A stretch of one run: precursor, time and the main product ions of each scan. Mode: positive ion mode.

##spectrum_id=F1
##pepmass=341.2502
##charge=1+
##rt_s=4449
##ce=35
M/Z;INTENSITY
121.1409;3
135.0833;3
149.1414;2
161.0406;2
247.3047;6
305.3671;3
323.2528;100

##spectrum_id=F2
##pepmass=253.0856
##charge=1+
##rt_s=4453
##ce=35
M/Z;INTENSITY
128.9233;7
141.0439;3
151.0765;100
151.9754;6
167.1647;3
179.1720;3
197.0788;4
211.0910;3
225.0268;10
235.2453;6
238.0904;13

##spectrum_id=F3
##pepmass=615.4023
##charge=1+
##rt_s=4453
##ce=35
M/Z;INTENSITY
209.0691;5
221.2168;10
233.2007;3
259.2225;3
287.2676;4
363.1973;5
377.3632;3
381.2426;3
387.3845;4
389.3323;6
411.3862;5
417.4327;4
429.4238;8
457.5028;4
505.3504;7
509.5138;8
523.3868;100
541.4218;5
557.5253;6
579.5129;12
596.9398;11
597.5527;61

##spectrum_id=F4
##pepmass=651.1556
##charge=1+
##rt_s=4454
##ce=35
M/Z;INTENSITY
271.0656;100
403.1497;2
433.2291;5
475.2981;2
519.1713;60
565.0889;8
632.2455;2
633.3610;5

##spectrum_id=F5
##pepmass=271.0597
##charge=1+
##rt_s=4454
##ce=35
M/Z;INTENSITY
111.0324;7
118.9991;10
128.1101;50
144.0995;45
145.0638;15
152.9064;100
157.1906;9
159.2041;10
161.0154;11
203.1222;23
211.1315;11
215.2662;7
225.1408;29
227.0931;6
229.1085;22
230.1524;10
235.1514;6
239.1178;7
241.0487;6
243.0274;23
253.2878;90
255.2069;7

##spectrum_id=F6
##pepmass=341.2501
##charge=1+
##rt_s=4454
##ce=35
M/Z;INTENSITY
121.1084;3
135.0849;5
147.0659;3
163.0967;2
299.2301;2
305.2454;3
323.2344;100

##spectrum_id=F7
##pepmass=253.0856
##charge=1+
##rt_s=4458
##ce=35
M/Z;INTENSITY
103.1211;3
129.0540;5
146.9956;3
151.0099;100
152.0190;5
169.0633;4
179.0308;3
185.1861;4
197.1028;10
211.2002;2
217.2762;2
225.1954;15
235.0353;4
238.1436;22

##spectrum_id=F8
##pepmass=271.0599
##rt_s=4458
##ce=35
M/Z;INTENSITY
111.0028;8
119.0419;10
128.0461;72
142.9454;4
144.0584;100
144.9884;15
153.0202;89
154.0998;5
155.1313;5
159.1469;8
161.0325;20
189.2106;7
203.1663;9
207.0766;4
211.0556;7
215.1275;10
225.1372;15
228.9791;24
229.9645;15
243.2456;9
253.2345;79
254.2232;8

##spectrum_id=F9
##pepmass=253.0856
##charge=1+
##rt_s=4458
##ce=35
M/Z;INTENSITY
128.9913;11
151.0019;100
152.0608;14
185.1684;4
197.0651;7
225.0992;10
226.1061;4
236.1852;5
238.0923;18
239.1607;4

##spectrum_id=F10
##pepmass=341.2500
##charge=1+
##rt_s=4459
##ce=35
M/Z;INTENSITY
121.0763;3
135.1377;4
247.2657;5
305.2397;3
323.2459;100

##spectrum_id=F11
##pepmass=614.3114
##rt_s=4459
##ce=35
M/Z;INTENSITY
345.2613;16
364.3115;17
423.4570;17
447.2377;12
483.4550;13
500.4818;13
513.7653;28
515.5717;14
525.4106;16
526.9304;19
538.7816;48
549.8868;17
553.7396;15
567.4152;12
569.1456;19
580.9238;40
582.2170;37
586.8132;17
595.4006;39
596.4187;100
597.5773;14
605.1802;18

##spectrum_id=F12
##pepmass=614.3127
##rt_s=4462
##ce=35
M/Z;INTENSITY
207.1921;13
381.1640;14
395.1668;34
413.9534;14
415.2509;24
419.4501;16
448.4327;21
535.9094;17
539.2125;23
553.4281;39
555.4117;18
568.1518;16
569.5650;23
576.3502;13
581.3136;42
582.3862;47
591.4467;18
595.6028;100
596.3575;50
597.4193;40
598.7124;14
605.6800;15

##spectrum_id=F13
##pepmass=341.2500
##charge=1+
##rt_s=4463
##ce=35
M/Z;INTENSITY
307.2855;5
325.2941;100

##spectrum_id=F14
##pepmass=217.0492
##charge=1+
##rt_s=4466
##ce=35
M/Z;INTENSITY
161.0836;3
172.9840;12
189.0144;7
201.9871;100

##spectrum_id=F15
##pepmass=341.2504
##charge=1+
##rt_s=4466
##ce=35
M/Z;INTENSITY
307.3301;6
325.3066;100

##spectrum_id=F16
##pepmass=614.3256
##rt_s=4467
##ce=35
M/Z;INTENSITY
289.0315;14
311.1447;19
315.2633;15
319.0406;17
363.0634;13
397.3000;15
402.1317;17
433.2352;14
459.2585;23
497.4969;17
512.9894;13
521.2630;36
525.4497;26
531.5629;23
553.4527;30
555.3762;12
579.1880;18
581.3409;49
582.4513;79
595.3229;100
596.4208;88
597.4629;32

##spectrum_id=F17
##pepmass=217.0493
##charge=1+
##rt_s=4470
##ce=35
M/Z;INTENSITY
161.0459;3
173.0657;15
188.9658;7
201.9538;100
203.0642;2

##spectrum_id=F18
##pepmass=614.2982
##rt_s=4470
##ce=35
M/Z;INTENSITY
241.0922;10
346.1949;17
355.4240;12
389.7339;12
394.4419;13
413.3828;11
429.6726;18
455.4131;12
457.4233;13
491.8461;12
539.3649;14
554.4957;20
570.4345;37
581.3234;50
582.6101;32
583.5645;15
585.4847;20
591.7195;16
595.4149;100
596.4111;45
597.2396;21
598.2487;12

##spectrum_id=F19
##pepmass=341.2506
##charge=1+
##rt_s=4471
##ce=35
M/Z;INTENSITY
147.0001;3
307.2278;4
325.2729;100

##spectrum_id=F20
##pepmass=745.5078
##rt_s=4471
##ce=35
M/Z;INTENSITY
219.2435;28
373.0623;21
497.0099;32
555.4220;41
557.4081;44
560.7593;26
573.7403;30
585.1869;24
611.3409;49
613.3764;25
655.6529;66
657.2515;46
685.8051;21
701.6375;37
704.1837;39
706.7752;31
709.3175;54
713.5219;35
720.6110;23
723.9922;25
726.8508;95
727.6250;100

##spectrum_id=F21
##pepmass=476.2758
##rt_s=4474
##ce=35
M/Z;INTENSITY
261.2090;5
335.3283;78
415.2642;9
458.2339;100

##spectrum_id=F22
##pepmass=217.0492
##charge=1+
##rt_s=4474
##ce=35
M/Z;INTENSITY
160.9215;2
172.9904;13
188.9502;7
201.9878;100

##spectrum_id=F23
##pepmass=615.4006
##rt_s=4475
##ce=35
M/Z;INTENSITY
195.1366;4
209.1407;5
221.1604;23
289.2571;5
297.2969;6
347.3607;4
371.3029;5
377.4200;5
389.2806;5
411.3635;5
417.3059;5
429.4056;5
505.4407;4
509.4146;8
523.5331;100
541.5292;6
557.5143;14
558.6253;4
579.3823;13
596.9280;16
597.6131;64
598.6435;4

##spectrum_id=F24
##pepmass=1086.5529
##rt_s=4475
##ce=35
M/Z;INTENSITY
597.7047;2
663.3363;3
665.6244;3
741.7220;3
759.5387;13
776.7784;8
777.5450;44
795.5616;25
836.4067;3
837.4603;2
849.6201;10
905.3235;5
906.6168;8
921.7427;6
923.7860;7
924.4565;100
939.5229;5
957.5652;15
1011.4071;4
1062.9775;2
1067.6829;3
1068.5343;3

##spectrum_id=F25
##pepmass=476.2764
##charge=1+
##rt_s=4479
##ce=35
M/Z;INTENSITY
261.1885;4
335.3019;76
415.2975;8
458.2140;100

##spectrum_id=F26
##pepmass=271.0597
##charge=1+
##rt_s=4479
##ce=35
M/Z;INTENSITY
110.8887;9
119.0218;16
121.0609;6
128.0394;39
128.9939;12
144.0626;32
144.9982;9
146.0218;9
152.9263;100
153.9066;6
163.1637;6
170.9845;9
196.9845;8
203.1004;18
211.0964;13
213.1472;8
224.8981;22
228.9145;38
230.0138;9
243.1397;10
253.1896;82
254.1668;7

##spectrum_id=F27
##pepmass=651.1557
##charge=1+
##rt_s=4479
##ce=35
M/Z;INTENSITY
271.0807;100
403.1605;3
433.2332;6
475.0593;4
519.1456;57
565.1542;6
632.4510;3
633.3587;3

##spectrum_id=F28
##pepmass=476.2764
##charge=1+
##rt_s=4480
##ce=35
M/Z;INTENSITY
262.2592;3
335.2868;71
336.3985;56
415.3485;9
416.3460;6
433.3014;2
458.3063;100
459.2355;91

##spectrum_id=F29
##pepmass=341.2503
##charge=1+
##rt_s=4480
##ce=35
M/Z;INTENSITY
121.0325;3
135.1241;3
247.2253;6
305.3481;2
323.2660;100

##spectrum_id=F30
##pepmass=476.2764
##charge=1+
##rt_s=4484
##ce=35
M/Z;INTENSITY
261.2882;4
335.3121;68
415.3596;8
458.2363;100

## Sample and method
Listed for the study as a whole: Petroselinum crispum, blank sample
Instrument: LTQ-FT (Thermo Fisher Scientific)
Run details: tissue: shoot; cultivar: Paramount; organism: Petroselinum crispum
Title: LC-MS analysis of parsley
